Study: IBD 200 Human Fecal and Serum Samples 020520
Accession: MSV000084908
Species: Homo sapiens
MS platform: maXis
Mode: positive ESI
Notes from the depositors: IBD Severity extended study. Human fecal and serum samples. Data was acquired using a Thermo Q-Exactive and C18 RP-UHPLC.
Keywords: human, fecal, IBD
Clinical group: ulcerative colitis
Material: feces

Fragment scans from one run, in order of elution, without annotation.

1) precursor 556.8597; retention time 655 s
BEGIN PEAKS
555.246,14
367.150,17
349.199,20
295.150,22
293.176,14
293.133,22
285.126,15
277.180,19
253.138,18
240.971,14
231.062,14
226.951,100
216.923,84
215.007,15
209.080,17
200.948,26
197.076,18
194.086,15
193.076,17
181.078,20
179.065,14
175.031,16
158.964,45
123.038,44
90.975,46
80.948,22
END PEAKS

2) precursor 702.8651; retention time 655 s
BEGIN PEAKS
700.638,10
699.626,5
699.556,6
645.503,6
641.513,5
630.519,5
430.908,7
389.191,6
362.922,7
362.850,5
335.189,8
327.140,6
325.163,9
311.152,5
269.133,5
253.149,6
253.101,8
233.147,6
226.951,100
216.921,12
209.078,9
200.949,7
195.100,9
158.963,19
147.001,6
132.099,7
123.044,13
END PEAKS

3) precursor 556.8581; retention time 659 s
BEGIN PEAKS
353.184,16
309.126,10
295.151,13
291.160,12
255.125,10
253.095,11
251.128,15
251.088,10
238.117,12
235.134,10
226.951,100
221.108,11
219.099,15
218.918,12
216.921,38
209.077,22
195.097,15
193.082,11
183.057,11
181.081,14
179.066,11
177.085,12
158.961,76
148.935,10
137.056,15
123.039,29
90.975,18
80.946,10
END PEAKS

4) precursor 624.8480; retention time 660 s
BEGIN PEAKS
623.030,23
622.027,100
541.008,3
540.002,16
477.994,4
455.976,3
415.969,3
393.962,3
295.152,4
251.119,4
237.108,4
226.949,11
218.917,4
216.920,12
209.081,3
205.082,3
200.949,9
193.082,3
181.084,4
158.962,7
123.038,3
END PEAKS

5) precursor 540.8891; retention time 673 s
BEGIN PEAKS
539.280,26
538.273,8
410.219,7
367.172,7
365.123,6
351.186,6
336.924,37
297.129,6
295.151,17
283.114,7
282.292,6
251.124,9
237.108,19
236.898,6
226.950,12
223.095,8
218.920,8
212.093,5
202.954,5
200.950,100
193.082,19
181.081,6
179.059,8
177.086,5
164.077,9
158.962,6
123.040,12
64.977,8
END PEAKS

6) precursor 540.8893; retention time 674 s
BEGIN PEAKS
539.274,23
538.268,11
537.267,7
409.219,8
351.176,9
336.927,38
323.149,6
309.167,7
307.144,7
295.153,9
281.135,6
279.116,6
253.146,6
253.101,8
237.106,13
235.128,6
226.950,11
221.115,10
218.917,10
200.950,100
197.075,14
181.081,11
179.066,8
167.105,7
164.083,6
163.000,7
158.961,15
123.040,20
END PEAKS

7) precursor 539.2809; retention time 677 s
BEGIN PEAKS
379.784,6
351.174,9
311.293,9
307.145,7
299.304,8
295.152,9
282.279,18
256.265,17
251.087,8
237.105,6
235.132,6
235.088,6
226.949,12
216.922,17
208.884,6
200.950,100
193.083,11
181.081,8
179.101,7
179.068,16
175.118,9
165.093,6
162.997,7
137.056,12
125.019,6
123.039,24
90.975,6
64.978,7
END PEAKS

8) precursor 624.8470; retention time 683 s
BEGIN PEAKS
623.033,22
622.028,100
558.020,4
540.003,6
477.992,3
455.983,4
237.108,3
226.950,13
216.922,7
209.078,3
200.949,5
163.074,3
158.964,6
123.041,3
90.976,3
END PEAKS

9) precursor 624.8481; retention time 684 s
BEGIN PEAKS
623.031,16
622.026,100
558.016,7
540.007,17
477.988,7
327.142,4
253.105,4
237.108,3
226.949,17
218.918,5
216.919,11
200.954,3
197.078,4
181.081,3
137.056,3
123.041,8
90.976,8
END PEAKS

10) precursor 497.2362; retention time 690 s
BEGIN PEAKS
495.266,5
494.806,5
437.247,5
318.793,8
295.113,4
293.135,6
271.110,5
253.135,4
238.113,5
237.112,8
233.116,7
233.035,6
226.949,23
209.078,5
197.077,6
193.085,12
184.884,6
181.080,6
164.078,7
163.073,9
159.962,5
158.963,100
137.055,18
123.041,16
121.064,5
90.975,62
83.060,11
END PEAKS

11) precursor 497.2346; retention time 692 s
BEGIN PEAKS
495.250,5
385.246,4
381.181,5
318.793,7
293.137,5
253.137,4
253.101,4
251.121,6
243.138,4
235.129,5
226.950,39
221.079,4
219.135,5
197.077,12
195.094,5
193.081,8
181.084,5
179.067,4
177.090,6
164.077,4
162.997,4
159.966,7
158.964,80
137.054,16
132.987,4
123.041,22
90.975,100
83.060,5
END PEAKS

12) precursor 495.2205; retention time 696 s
BEGIN PEAKS
493.233,11
381.800,5
336.804,10
318.791,13
295.148,5
267.120,6
251.124,11
249.109,6
237.108,12
235.131,9
233.116,8
226.949,19
223.091,5
209.077,6
195.099,8
193.082,13
184.887,8
181.082,7
179.067,10
163.069,6
162.993,7
158.962,39
137.057,9
132.984,5
123.040,27
121.061,6
90.975,100
83.059,5
END PEAKS

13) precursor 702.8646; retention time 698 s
BEGIN PEAKS
701.361,6
700.355,5
699.628,4
430.911,10
413.172,5
387.072,4
367.195,5
362.927,12
352.896,4
351.169,5
328.141,4
326.189,4
310.927,5
291.122,4
269.135,6
253.106,4
237.103,4
227.957,5
226.950,100
216.923,12
200.949,11
195.098,5
181.081,6
159.040,7
158.962,13
137.056,5
123.040,8
90.976,7
END PEAKS

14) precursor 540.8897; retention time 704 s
BEGIN PEAKS
539.279,22
538.370,6
538.301,5
538.262,5
465.252,5
409.190,5
404.909,4
336.923,28
311.289,5
311.141,5
295.151,12
279.117,5
267.119,9
253.098,6
237.111,7
226.947,5
218.918,8
216.921,8
200.951,100
198.081,5
197.076,6
195.096,10
181.081,12
158.965,5
137.056,8
123.040,13
121.061,5
83.059,4
END PEAKS

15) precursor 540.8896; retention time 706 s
BEGIN PEAKS
539.287,14
539.215,5
411.241,6
409.219,5
351.172,5
336.930,10
335.181,7
311.290,4
295.155,5
269.136,5
256.270,4
255.117,5
253.140,5
251.128,8
249.110,7
237.110,8
221.116,7
219.101,5
216.921,11
209.076,9
200.952,100
197.076,6
195.098,8
181.083,5
165.052,5
139.071,4
137.056,9
123.038,15
END PEAKS

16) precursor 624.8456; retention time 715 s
BEGIN PEAKS
623.025,26
622.027,100
558.017,5
540.001,10
477.986,7
352.896,3
293.142,4
277.141,3
226.949,27
221.110,3
218.919,11
216.921,18
200.949,3
197.078,3
158.963,15
123.040,7
90.976,3
END PEAKS

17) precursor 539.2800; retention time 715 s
BEGIN PEAKS
539.282,6
537.254,16
409.221,6
311.292,25
307.150,7
295.156,7
293.128,7
279.116,7
263.129,7
256.263,14
253.137,7
237.105,10
235.135,13
226.950,12
221.110,6
216.921,8
209.077,7
200.950,100
197.112,6
197.076,5
193.079,12
179.104,9
179.064,6
164.077,6
158.961,17
123.037,10
80.943,6
64.977,11
END PEAKS

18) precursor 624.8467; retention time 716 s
BEGIN PEAKS
623.039,12
622.025,100
558.018,5
540.006,7
336.923,3
237.107,3
226.949,19
218.920,4
216.921,14
200.951,6
158.964,7
123.042,4
90.974,7
END PEAKS

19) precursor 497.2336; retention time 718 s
BEGIN PEAKS
494.559,4
426.793,4
318.789,6
295.148,8
293.168,5
293.099,4
267.115,6
255.121,4
253.146,7
249.108,9
239.086,4
238.111,6
237.108,8
226.950,29
221.114,5
221.072,5
209.078,7
207.098,4
193.082,7
179.067,7
165.050,4
158.962,100
137.056,5
123.040,12
121.062,5
90.975,63
END PEAKS

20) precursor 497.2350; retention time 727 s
BEGIN PEAKS
495.297,7
363.787,6
349.152,5
318.796,8
309.126,5
307.148,5
295.155,5
277.142,6
251.123,6
237.140,9
237.108,17
233.117,6
226.949,51
224.104,5
197.076,5
194.049,5
193.078,5
191.066,9
179.066,9
163.072,6
162.996,5
158.963,100
151.073,6
137.055,8
125.022,8
123.077,5
123.040,21
90.976,92
END PEAKS

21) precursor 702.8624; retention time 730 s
BEGIN PEAKS
700.622,4
699.629,7
699.582,4
699.370,3
641.553,4
430.911,11
369.181,4
362.926,22
341.151,3
294.941,10
281.129,4
253.103,4
231.064,3
227.950,7
226.949,100
216.920,11
209.075,5
200.951,6
196.097,3
195.099,6
181.082,4
179.068,4
158.963,10
137.057,8
132.985,5
123.040,7
103.012,4
90.975,8
END PEAKS

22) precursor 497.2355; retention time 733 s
BEGIN PEAKS
495.301,6
495.256,6
425.210,6
327.139,7
309.166,7
295.156,7
263.117,7
253.103,8
251.126,8
237.111,10
235.132,6
235.061,8
227.953,10
226.950,48
209.076,12
197.076,7
193.081,6
181.081,8
179.066,10
165.052,11
163.069,7
158.962,100
137.054,9
124.048,11
123.040,13
111.003,6
90.975,82
83.059,12
END PEAKS

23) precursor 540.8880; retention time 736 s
BEGIN PEAKS
539.286,17
539.243,7
538.262,4
411.193,4
409.176,4
395.176,4
351.223,4
336.926,31
295.150,8
293.097,4
268.944,7
253.104,4
251.132,8
239.086,4
237.109,10
226.953,10
223.094,4
221.116,6
218.917,4
216.922,8
209.074,4
200.949,100
193.081,5
158.962,12
138.062,4
132.991,3
123.042,10
90.978,4
END PEAKS

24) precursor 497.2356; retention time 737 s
BEGIN PEAKS
495.404,5
495.292,5
437.201,7
365.153,7
321.171,7
318.788,9
309.130,5
295.152,6
295.111,7
293.137,6
253.105,5
251.120,9
237.108,11
235.130,9
226.949,52
221.114,5
209.077,10
196.101,5
193.082,12
181.085,7
179.070,6
163.073,11
158.963,100
151.069,6
137.056,9
123.041,12
122.070,5
90.975,98
END PEAKS

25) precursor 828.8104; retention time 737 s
BEGIN PEAKS
825.768,7
825.468,7
566.885,7
558.856,8
556.857,18
490.873,7
489.893,6
488.883,16
430.909,10
422.884,9
420.884,19
404.909,6
368.887,7
362.928,23
354.893,21
352.893,23
295.153,13
279.117,6
271.112,7
240.127,6
226.950,100
216.923,20
211.094,11
197.075,6
158.965,11
137.056,14
123.040,13
90.976,12
END PEAKS

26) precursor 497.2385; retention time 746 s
BEGIN PEAKS
497.235,9
495.286,5
495.240,5
295.150,14
291.150,5
253.100,5
251.122,9
251.089,10
237.106,12
226.949,84
210.082,6
209.077,8
197.077,9
195.063,6
193.081,7
191.066,7
181.081,9
179.066,7
177.085,5
163.070,6
161.017,5
158.961,100
137.056,8
132.985,5
123.040,17
121.059,8
103.012,7
90.975,70
END PEAKS

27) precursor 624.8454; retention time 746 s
BEGIN PEAKS
623.033,14
622.027,100
540.009,11
226.950,26
218.918,3
216.918,7
158.963,13
123.040,5
90.974,3
END PEAKS

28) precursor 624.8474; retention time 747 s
BEGIN PEAKS
623.314,4
623.026,20
622.029,100
540.007,12
477.988,4
455.989,4
393.970,3
293.131,3
237.108,5
226.950,28
223.093,4
218.919,4
216.919,11
209.076,3
200.946,4
158.964,16
123.039,7
90.976,9
END PEAKS

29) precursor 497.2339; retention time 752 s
BEGIN PEAKS
497.230,6
495.293,6
495.215,9
372.275,6
365.157,6
363.789,7
351.178,6
349.156,5
318.791,6
311.144,7
281.099,5
277.139,7
253.104,10
251.119,7
251.084,5
237.112,11
226.951,47
221.114,8
217.924,6
197.073,9
193.085,9
179.067,6
163.070,9
158.963,100
137.060,6
123.039,18
122.032,6
90.975,89
END PEAKS

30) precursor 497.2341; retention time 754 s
BEGIN PEAKS
495.252,11
311.150,8
309.168,12
307.105,5
293.137,7
293.016,6
291.152,8
283.264,5
277.142,5
273.158,5
237.107,14
226.951,43
225.072,6
221.113,5
197.076,12
181.082,17
179.065,12
165.087,6
165.048,5
158.963,100
139.036,6
137.055,13
123.079,6
123.040,20
90.975,70
END PEAKS
